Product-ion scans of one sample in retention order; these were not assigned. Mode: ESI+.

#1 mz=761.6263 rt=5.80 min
strong (>30%): 703.574
medium (5-30%): 184.074 761.626
weak (<5%): 685.558

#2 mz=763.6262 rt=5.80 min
strong (>30%): 705.575
medium (5-30%): 184.073 185.078 666.489 704.572 725.557 763.617
weak (<5%): 186.078 444.217 473.791 542.491 622.469 622.494 682.448 703.576 704.001 704.501 733.542

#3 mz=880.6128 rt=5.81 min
strong (>30%): 603.533
medium (5-30%): 863.558
weak (<5%): 780.555 781.550

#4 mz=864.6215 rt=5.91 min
strong (>30%): 806.567
medium (5-30%): 184.074 864.618
weak (<5%): 804.545

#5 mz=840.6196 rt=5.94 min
strong (>30%): 782.566
medium (5-30%): 184.073 840.617

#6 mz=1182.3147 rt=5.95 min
strong (>30%): 1182.314
medium (5-30%): 751.569 752.572 778.533 804.548
weak (<5%): 595.464 621.482 693.497 745.459 753.580 754.575 802.517 805.554 806.582 828.540 828.575 829.557 830.550

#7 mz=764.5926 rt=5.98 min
strong (>30%): 623.502
medium (5-30%): 184.074 337.274 706.536
weak (<5%): 579.533

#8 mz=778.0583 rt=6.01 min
strong (>30%): 727.571 751.571 778.050
medium (5-30%): 184.074 568.506 595.470 621.484 668.498 692.501 719.455 725.546 726.553 745.480 752.576
weak (<5%): 594.522 645.487 666.500 769.469

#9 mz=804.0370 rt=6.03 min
strong (>30%): 184.074 413.269 621.484 745.481 779.531 782.568 804.033
medium (5-30%): 185.076 603.542 620.465 620.491 645.465 744.474 745.577 778.542 783.546 783.579 802.533

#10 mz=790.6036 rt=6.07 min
strong (>30%): 732.551
medium (5-30%): 184.074 369.352 649.523
weak (<5%): 404.387 756.541

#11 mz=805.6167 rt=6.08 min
strong (>30%): 184.074 805.619
medium (5-30%): 622.489 746.479 782.573
weak (<5%): 125.001 146.984 478.334 600.508 621.482 645.472 718.574 745.479 769.476 780.539 787.614 802.972 803.045

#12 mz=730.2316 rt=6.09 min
strong (>30%): 184.073
medium (5-30%): 185.076
weak (<5%): 125.000 712.582

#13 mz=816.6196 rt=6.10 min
strong (>30%): 184.073 758.566 807.569 808.574
medium (5-30%): 804.551 806.567 809.579
weak (<5%): 125.001 185.077 631.545 633.481 757.482 769.468

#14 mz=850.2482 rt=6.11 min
strong (>30%): 355.070 371.101 850.248
medium (5-30%): 267.000 281.051 341.018 429.088 445.120 503.107 815.210
weak (<5%): 207.032 221.085 223.063 297.082 415.036 519.138 577.124 593.152

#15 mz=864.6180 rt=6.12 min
strong (>30%): 806.567
medium (5-30%): 184.073 864.617

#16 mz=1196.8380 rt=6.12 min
strong (>30%): 806.570 828.551 1196.837
medium (5-30%): 184.072 758.574 759.568 780.550 781.550 782.574 783.570 804.551 805.549 807.573 829.551 830.577
weak (<5%): 745.471 769.460 769.492

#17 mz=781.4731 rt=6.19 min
strong (>30%): 184.073 598.489 722.479 758.567
medium (5-30%): 146.983 576.504 597.488 621.487 721.478 745.478
weak (<5%): 575.501

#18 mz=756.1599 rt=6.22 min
strong (>30%): 184.073
medium (5-30%): 86.095 125.002
weak (<5%): 185.067

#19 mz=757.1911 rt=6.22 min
strong (>30%): 184.072
medium (5-30%): 124.996 184.093 185.072

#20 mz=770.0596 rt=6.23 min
strong (>30%): 580.535 758.562 759.568
medium (5-30%): 184.073 579.531 597.482 721.482 722.484 752.545 770.056
weak (<5%): 328.294 502.326 575.495 576.498 581.536 598.487

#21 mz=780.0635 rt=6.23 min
strong (>30%): 184.072 758.564 759.572 760.574
medium (5-30%): 185.077 721.469
weak (<5%): 146.979 575.499 597.472 597.501 721.514 757.570 778.040

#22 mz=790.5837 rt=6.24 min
strong (>30%): 184.073 649.518
medium (5-30%): 605.552 782.564
weak (<5%): 526.328

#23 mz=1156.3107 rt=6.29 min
strong (>30%): 1156.317
medium (5-30%): 758.566 759.570 760.575 761.576
weak (<5%): 184.074 478.326 502.329 762.583 772.579 777.542 796.518 1028.200 1076.778 1139.346 1152.656

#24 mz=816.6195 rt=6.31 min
strong (>30%): 758.568
medium (5-30%): 184.073

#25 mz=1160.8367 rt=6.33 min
strong (>30%): 758.563 1160.829
medium (5-30%): 759.555 759.587 780.533 780.562 781.538 781.556 781.569 782.571 784.576 784.597 785.595 804.558 805.566 806.544
weak (<5%): 184.072 721.465

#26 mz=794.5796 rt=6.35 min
strong (>30%): 794.583
medium (5-30%): 184.073 605.548 653.545 780.546 784.582 785.590 786.590 787.588
weak (<5%): 185.077 186.078 647.499 722.497 758.571 771.477 777.565 781.566 782.559

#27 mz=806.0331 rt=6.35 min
strong (>30%): 184.073 784.581 785.588 786.591
medium (5-30%): 185.076 747.499 759.573 781.564
weak (<5%): 146.984 186.080 622.497 623.486 623.505 746.475 747.557 759.599 780.542 781.534

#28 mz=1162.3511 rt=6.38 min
strong (>30%): 758.572 784.578 1162.340
medium (5-30%): 184.074 746.558 746.583 759.568 760.568 780.552 781.554 782.538 782.576 785.587 786.584 806.567 807.571 807.591 808.576

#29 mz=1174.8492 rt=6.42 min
strong (>30%): 780.549 784.577 806.567 1174.852
medium (5-30%): 184.075 746.571 747.489 758.570 759.566 781.558 785.583 807.562
weak (<5%): 624.503 747.560 748.488 773.586 808.579 1046.731

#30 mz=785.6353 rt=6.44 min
strong (>30%): 184.073 185.076
medium (5-30%): 125.001 783.083
weak (<5%): 86.098 184.963 496.338 497.342 602.520

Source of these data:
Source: Rattus norvegicus
Study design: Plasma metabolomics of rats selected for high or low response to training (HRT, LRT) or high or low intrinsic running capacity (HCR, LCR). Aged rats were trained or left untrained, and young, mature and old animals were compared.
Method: RP LC-QTOF
Material: plasma
Data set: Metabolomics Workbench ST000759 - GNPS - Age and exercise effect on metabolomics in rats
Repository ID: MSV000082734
